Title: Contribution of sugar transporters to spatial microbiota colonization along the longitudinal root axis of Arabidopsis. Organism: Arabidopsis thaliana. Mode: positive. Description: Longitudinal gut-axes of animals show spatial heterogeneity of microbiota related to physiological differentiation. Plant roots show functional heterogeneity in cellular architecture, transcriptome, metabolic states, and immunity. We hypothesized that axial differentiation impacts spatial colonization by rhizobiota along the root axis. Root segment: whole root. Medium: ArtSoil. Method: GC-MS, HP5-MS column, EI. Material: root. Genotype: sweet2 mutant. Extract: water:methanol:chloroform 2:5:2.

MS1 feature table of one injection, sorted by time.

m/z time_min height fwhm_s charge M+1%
195.0 7.92 2.0e3 2 1 15
285.1 7.92 1.1e4 1 1 17
116.0 7.92 4.6e3 2 - -
200.0 7.92 2.3e3 1 - -
232.0 7.92 2.2e3 1 1 16
198.0 7.92 2.1e3 2 - -
81.0 7.92 2.1e3 4 - -
109.0 7.92 2.0e3 2 - -
120.0 7.92 1.9e3 1 - -
143.0 7.92 4.9e3 2 - -
145.0 7.92 2.1e3 1 - -
117.0 7.93 1.2e4 2 - -
132.0 7.93 7.5e3 3 - -
83.1 7.93 3.7e3 2 - -
215.1 7.93 9.2e3 1 1 20
173.0 7.93 1.6e3 1 - -
369.1 7.96 6.7e3 1 1 39
264.9 7.96 1.9e3 1 - -
156.0 7.97 7.1e3 2 1 21
85.1 7.98 9.7e3 2 - -
99.1 7.98 3.3e3 1 - -
71.1 7.98 1.3e4 2 - -
141.1 7.98 4.2e3 1 - -
112.1 7.98 2.3e3 2 - -
140.1 7.98 2.2e3 2 - -
70.1 7.99 6.8e3 2 - -
84.0 7.99 2.5e3 2 - -
142.0 7.99 2.0e3 1 - -
100.0 7.99 7.6e3 2 - -
128.0 7.99 3.2e3 2 - -
129.0 7.99 2.0e3 5 - -
246.1 7.99 2.4e3 2 1 28
169.0 8.02 1.3e4 1 1 17
193.1 8.03 5.9e3 1 1 21
133.1 8.04 1.2e4 2 - -
105.0 8.04 6.1e3 2 - -
169.0 8.07 1.0e4 1 - -
227.1 8.08 4.5e3 2 1 25
217.0 8.09 2.2e3 2 - -
211.0 8.10 1.6e3 2 - -
159.0 8.11 2.0e3 1 - -
111.0 8.12 1.8e3 2 - -
180.0 8.14 4.6e3 2 - -
379.1 8.14 3.6e3 1 1 29
224.0 8.14 1.7e3 1 1 21
322.0 8.15 2.1e3 1 - -
207.0 8.16 7.0e3 2 - -
265.0 8.16 5.5e3 2 1 24
249.0 8.16 3.5e3 2 1 28
208.0 8.16 1.8e3 2 - -
157.0 8.17 3.4e3 2 1 19
87.0 8.17 7.5e3 2 - -
186.1 8.17 5.9e3 2 1 21
204.1 8.17 3.8e3 2 - -
155.0 8.17 3.0e3 2 - -
100.0 8.18 7.9e3 2 - -
114.0 8.18 2.4e3 2 - -
174.1 8.19 1.3e4 1 - -
209.0 8.21 2.1e3 2 1 18
144.0 8.24 3.0e3 2 - -
248.0 8.26 5.1e3 2 1 20
106.1 8.27 1.3e4 2 - -
88.0 8.27 4.9e3 2 - -
66.9 8.27 2.9e3 5 - -
90.0 8.27 2.0e3 2 - -
152.0 8.27 1.5e3 2 - -
103.0 8.27 1.2e4 2 - -
118.0 8.27 8.0e3 2 - -
101.0 8.27 7.1e3 2 - -
191.1 8.27 6.1e3 3 1 17
119.0 8.27 5.1e3 2 - -
89.0 8.27 3.9e3 3 - -
145.0 8.27 3.7e3 1 - -
100.0 8.28 6.4e3 4 - -
205.1 8.28 2.4e3 1 - -
95.0 8.28 2.4e3 2 - -
102.0 8.28 1.7e3 5 - -
98.1 8.31 3.0e3 3 - -
231.0 8.31 1.7e3 1 - -
194.0 8.32 5.4e3 1 - -
228.0 8.32 1.8e3 1 - -
210.9 8.32 1.9e3 2 1 23
336.0 8.33 6.3e3 1 1 20
241.0 8.33 3.4e3 2 - -
242.1 8.33 3.2e3 1 - -
227.0 8.33 2.0e3 1 - -
113.1 8.35 4.5e3 2 - -
112.0 8.35 2.2e3 4 - -
144.0 8.36 2.2e3 2 - -
217.0 8.37 3.5e3 2 1 25
140.1 8.39 2.5e3 2 - -
209.0 8.41 1.6e3 1 - -
115.0 8.42 1.2e4 2 - -
105.1 8.42 1.0e4 2 - -
128.0 8.42 8.0e3 2 - -
159.1 8.42 6.8e3 2 - -
102.0 8.42 2.2e3 3 - -
119.1 8.42 1.2e4 2 1 12
64.1 8.42 6.8e3 2 - -
145.1 8.42 5.7e3 1 - -
104.0 8.42 2.9e3 2 - -
160.0 8.42 2.1e3 2 - -
114.0 8.44 1.7e3 2 - -
113.1 8.44 4.8e3 2 - -
116.0 8.44 7.2e3 3 - -
144.0 8.44 1.6e3 3 - -
146.1 8.45 3.4e3 2 - -
112.0 8.45 1.7e3 2 - -
132.1 8.45 1.1e4 3 - -
99.1 8.45 7.3e3 2 - -
141.1 8.45 5.2e3 2 - -
97.0 8.45 2.8e3 3 - -
84.1 8.45 6.8e3 2 - -
155.1 8.45 3.1e3 2 - -
140.1 8.45 1.8e3 2 - -
299.0 8.46 3.3e3 25 - -
66.9 8.46 3.0e3 6 - -
157.0 8.46 2.0e3 2 - -
129.0 8.46 6.8e3 2 - -
145.0 8.46 4.0e3 1 - -
228.0 8.48 5.5e3 1 1 21
125.1 8.48 2.5e3 2 - -
98.1 8.49 3.1e3 4 - -
211.1 8.50 2.6e3 1 1 21
171.1 8.50 4.1e3 1 1 15
186.0 8.51 2.8e3 2 - -
114.0 8.57 6.6e3 2 - -
117.0 8.57 5.9e3 3 - -
188.0 8.57 4.6e3 1 - -
115.0 8.57 3.5e3 2 - -
119.0 8.57 3.2e3 2 - -
190.1 8.57 1.6e3 2 - -
172.0 8.57 6.4e3 1 - -
158.0 8.57 3.0e3 2 - -
116.0 8.57 3.0e3 2 - -
144.0 8.57 2.6e3 2 - -
204.0 8.57 1.6e3 2 - -
189.0 8.57 2.9e3 2 - -
259.1 8.58 4.9e3 1 1 29
180.0 8.58 3.2e3 1 - -
169.1 8.59 1.8e3 2 - -
201.0 8.61 1.7e3 2 - -
232.1 8.62 3.5e3 1 - -
260.0 8.62 1.8e3 1 - -
99.1 8.64 9.3e3 2 - -
83.0 8.64 4.6e3 2 - -
128.1 8.64 4.4e3 2 - -
98.0 8.64 3.4e3 2 - -
111.0 8.64 2.5e3 2 - -
66.9 8.64 2.0e3 35 - -
113.1 8.64 9.9e3 2 - -
84.1 8.64 8.4e3 2 - -
155.1 8.64 6.7e3 1 - -
173.1 8.64 6.1e3 1 - -
156.1 8.64 5.6e3 1 - -
112.1 8.64 3.5e3 2 - -
68.1 8.64 2.0e3 2 - -
82.0 8.64 1.7e3 3 - -
70.1 8.64 1.1e4 3 - -
129.0 8.65 1.2e4 2 - -
95.0 8.65 1.7e3 3 - -
203.0 8.65 1.2e4 2 - -
219.1 8.65 9.2e3 2 - -
373.1 8.65 8.2e3 2 1 29
101.0 8.65 7.8e3 2 - -
217.1 8.65 6.9e3 1 - -
90.9 8.65 6.4e3 2 - -
220.1 8.65 4.2e3 2 - -
293.1 8.65 4.0e3 2 - -
88.0 8.65 3.6e3 2 - -
108.9 8.65 3.4e3 2 - -
359.0 8.65 1.8e3 2 1 32
116.0 8.65 1.4e4 2 - -
145.0 8.65 1.2e4 2 - -
104.0 8.65 1.1e4 2 - -
89.0 8.65 1.1e4 2 - -
175.0 8.65 1.1e4 2 - -
287.0 8.65 7.1e3 2 1 13
164.0 8.65 5.7e3 1 - -
89.9 8.65 5.5e3 2 - -
237.0 8.65 4.7e3 1 - -
106.0 8.65 4.6e3 2 - -
143.0 8.65 3.6e3 2 - -
96.0 8.65 2.7e3 3 - -
92.9 8.65 2.4e3 3 - -
162.0 8.65 2.2e3 2 - -
92.0 8.65 1.8e3 2 - -
239.0 8.66 1.3e4 2 1 24
120.0 8.66 1.1e4 2 - -
176.0 8.66 7.8e3 2 - -
161.0 8.66 7.6e3 2 - -
102.0 8.66 6.4e3 2 - -
387.1 8.66 5.5e3 1 1 32
138.9 8.66 4.7e3 2 - -
252.0 8.66 3.1e3 2 - -
295.1 8.66 2.0e3 2 - -
311.0 8.66 1.9e3 2 - -
215.0 8.66 1.8e3 2 - -
157.0 8.66 1.6e3 3 - -
312.0 8.66 1.6e3 1 - -
281.0 8.66 1.6e3 2 - -
265.0 8.67 1.6e3 2 - -
224.0 8.70 3.7e3 2 - -
254.1 8.70 3.4e3 2 - -
238.0 8.70 2.9e3 2 - -
217.0 8.70 2.3e3 2 - -
146.1 8.71 1.2e4 1 - -
286.0 8.71 2.9e3 2 1 30
144.0 8.71 4.1e3 1 - -
101.0 8.73 3.6e3 3 - -
172.0 8.73 1.6e3 2 - -
71.1 8.73 1.2e4 2 - -
85.1 8.73 9.9e3 2 - -
173.0 8.73 7.4e3 2 1 15
129.1 8.73 4.6e3 2 - -
116.0 8.73 2.6e3 2 - -
113.1 8.73 3.4e3 2 - -
108.9 8.74 1.8e3 2 - -
163.0 8.75 5.4e3 2 - -
164.9 8.75 3.0e3 2 1 14
155.0 8.75 1.4e4 2 1 11
137.0 8.75 4.9e3 2 1 12
120.9 8.75 1.7e3 2 - -
171.0 8.75 3.6e3 2 - -
198.0 8.77 3.6e3 2 - -
228.0 8.77 1.6e3 2 - -
83.1 8.78 2.7e3 3 - -
265.0 8.78 1.9e3 2 1 20
211.1 8.78 5.8e3 2 1 24
68.1 8.78 2.9e3 2 - -
236.0 8.78 1.5e3 2 1 24
341.0 8.80 2.3e3 2 1 33
231.1 8.81 4.6e3 2 - -
106.0 8.83 8.4e3 2 - -
117.0 8.86 8.1e3 2 - -
220.1 8.86 1.9e3 1 - -
218.1 8.87 1.1e4 1 - -
219.1 8.87 5.9e3 2 - -
100.0 8.87 4.7e3 3 - -
146.0 8.87 4.6e3 1 - -
155.1 8.88 1.8e3 3 - -
115.0 8.89 4.2e3 2 - -
232.1 8.89 3.4e3 2 - -
116.0 8.89 1.6e3 2 - -
216.0 8.90 2.2e3 2 - -
143.0 8.91 5.1e3 2 - -
144.0 8.91 1.6e3 2 - -
340.9 8.92 1.6e3 2 - -
341.0 8.92 1.8e3 2 - -
160.1 8.93 1.7e3 1 1 15
156.0 8.93 3.4e3 1 - -
83.0 8.93 2.3e3 1 - -
85.1 8.94 8.7e3 2 - -
84.1 8.94 3.6e3 2 - -
155.1 8.94 1.9e3 2 - -
141.1 8.94 1.9e3 2 - -
117.0 9.00 8.0e3 2 - -
201.0 9.00 1.8e3 1 1 22
203.0 9.00 1.7e3 2 - -
162.0 9.00 2.7e3 1 - -
112.0 9.00 4.2e3 2 - -
256.0 9.00 3.4e3 1 1 21
217.0 9.01 2.0e3 4 - -
100.0 9.02 4.5e3 2 - -
86.0 9.02 7.0e3 2 - -
276.1 9.02 4.1e3 2 1 25
250.1 9.02 1.7e3 2 1 21
248.1 9.02 1.4e4 2 - -
172.0 9.03 1.1e4 2 - -
133.0 9.03 9.8e3 2 - -
249.0 9.03 4.4e3 2 - -
129.0 9.03 6.3e3 2 - -
173.0 9.03 5.6e3 2 - -
116.0 9.03 4.7e3 2 - -
150.0 9.03 3.2e3 2 - -
218.1 9.03 3.0e3 1 - -
61.0 9.03 2.6e3 2 - -
262.0 9.03 1.8e3 1 - -
145.0 9.03 1.8e3 3 - -
111.0 9.04 2.8e3 2 - -
183.0 9.04 5.4e3 2 - -
156.1 9.04 2.8e3 2 - -
109.0 9.05 2.5e3 2 - -
98.0 9.08 2.3e3 2 - -
325.9 9.09 2.1e3 2 - -
429.1 9.09 1.2e4 1 1 42
324.9 9.09 5.5e3 2 - -
326.9 9.09 1.8e3 1 - -
240.0 9.10 2.3e3 1 - -
116.0 9.11 3.2e3 2 - -
111.0 9.13 1.7e3 3 - -
70.1 9.14 5.3e3 2 - -
99.1 9.14 4.9e3 2 - -
84.1 9.14 4.8e3 2 - -
83.1 9.14 2.9e3 2 - -
112.1 9.14 2.0e3 2 - -
113.1 9.14 6.5e3 2 - -
155.1 9.14 3.2e3 1 - -
169.1 9.14 2.2e3 2 - -
203.1 9.14 1.8e3 2 - -
201.0 9.14 1.6e3 1 - -
254.0 9.14 2.9e3 1 1 25
180.0 9.16 3.1e3 2 - -
221.0 9.22 1.8e3 2 - -
183.0 9.22 2.5e3 2 - -
207.0 9.23 2.7e3 3 - -
66.9 9.23 1.9e3 13 - -
71.1 9.24 6.7e3 3 - -
85.1 9.24 4.7e3 3 - -
129.0 9.26 2.3e3 2 - -
227.0 9.27 9.3e3 1 1 16
100.0 9.27 5.3e3 2 - -
202.0 9.27 2.4e3 1 - -
186.0 9.27 1.9e3 2 1 18
189.0 9.28 7.9e3 1 - -
293.1 9.28 2.1e3 1 - -
190.0 9.28 2.1e3 2 - -
191.0 9.28 1.8e3 2 - -
292.1 9.28 5.9e3 1 - -
205.1 9.28 2.4e3 2 - -
102.0 9.28 2.3e3 2 - -
117.0 9.29 6.5e3 2 - -
103.0 9.29 6.4e3 2 - -
101.0 9.29 4.2e3 2 - -
183.0 9.29 2.1e3 2 - -
116.0 9.29 3.9e3 2 - -
119.0 9.29 2.1e3 3 - -
222.0 9.31 2.0e3 2 1 18
89.0 9.31 1.8e3 3 - -
141.0 9.32 1.5e3 2 - -
285.1 9.32 3.7e3 1 1 28
174.1 9.32 2.9e3 1 - -
113.0 9.35 2.5e3 2 - -
241.0 9.35 6.3e3 2 1 21
99.0 9.35 2.9e3 2 - -
256.0 9.35 2.7e3 2 - -
255.0 9.36 3.1e3 2 - -
143.0 9.37 3.6e3 2 - -
103.0 9.42 6.6e3 2 - -
170.0 9.42 1.8e3 2 - -
205.0 9.42 1.7e3 1 1 25
191.0 9.42 1.8e3 2 - -
222.1 9.45 2.0e3 2 - -
221.1 9.45 7.4e3 2 - -
281.0 9.45 4.2e3 2 1 28
267.0 9.45 3.5e3 1 - -
355.1 9.45 3.2e3 2 - -
443.1 9.45 2.8e3 2 1 46
198.0 9.46 1.7e3 1 - -
217.1 9.46 3.5e3 1 1 24
213.1 9.46 2.0e3 2 1 23
225.1 9.48 1.8e3 2 1 25
132.0 9.51 1.3e4 2 - -
143.0 9.51 2.9e3 2 - -
119.0 9.51 2.6e3 2 - -
61.0 9.51 2.4e3 2 - -
171.1 9.51 3.4e3 2 - -
68.1 9.51 3.0e3 2 - -
187.1 9.51 2.6e3 2 1 22
159.0 9.51 2.4e3 1 - -
82.1 9.51 1.2e4 2 - -
81.1 9.51 8.0e3 2 - -
157.1 9.51 7.9e3 2 1 15
67.0 9.51 7.8e3 2 - -
86.1 9.51 5.0e3 2 - -
185.0 9.51 2.7e3 2 - -
141.1 9.51 2.0e3 2 - -
153.1 9.52 2.2e3 2 - -
155.0 9.52 1.5e3 2 - -
241.1 9.55 1.3e4 1 1 25
255.0 9.55 1.6e3 2 - -
256.1 9.55 3.6e3 1 1 24
119.0 9.59 7.1e3 2 1 17
151.0 9.59 2.1e3 2 - -
193.0 9.60 1.0e4 2 1 17
208.0 9.60 2.9e3 2 - -
114.0 9.60 9.0e3 1 - -
115.0 9.60 5.8e3 2 - -
174.0 9.60 4.7e3 1 - -
91.0 9.60 4.2e3 2 - -
163.0 9.60 3.8e3 2 1 15
102.0 9.60 3.3e3 2 - -
86.0 9.60 3.0e3 2 - -
89.0 9.60 3.0e3 2 - -
88.0 9.60 2.5e3 2 - -
216.1 9.60 1.4e4 1 - -
117.0 9.60 1.1e4 2 - -
132.0 9.60 1.0e4 2 - -
103.0 9.60 8.4e3 2 - -
101.0 9.60 8.1e3 1 - -
190.1 9.60 6.7e3 2 - -
217.1 9.60 5.5e3 2 - -
191.1 9.60 4.4e3 2 1 22
85.1 9.60 4.2e3 3 - -
172.0 9.60 3.9e3 2 - -
144.0 9.60 3.0e3 2 - -
158.0 9.60 2.2e3 2 - -
175.0 9.60 2.0e3 2 - -
84.0 9.60 1.6e3 3 - -
202.0 9.60 1.5e3 2 - -
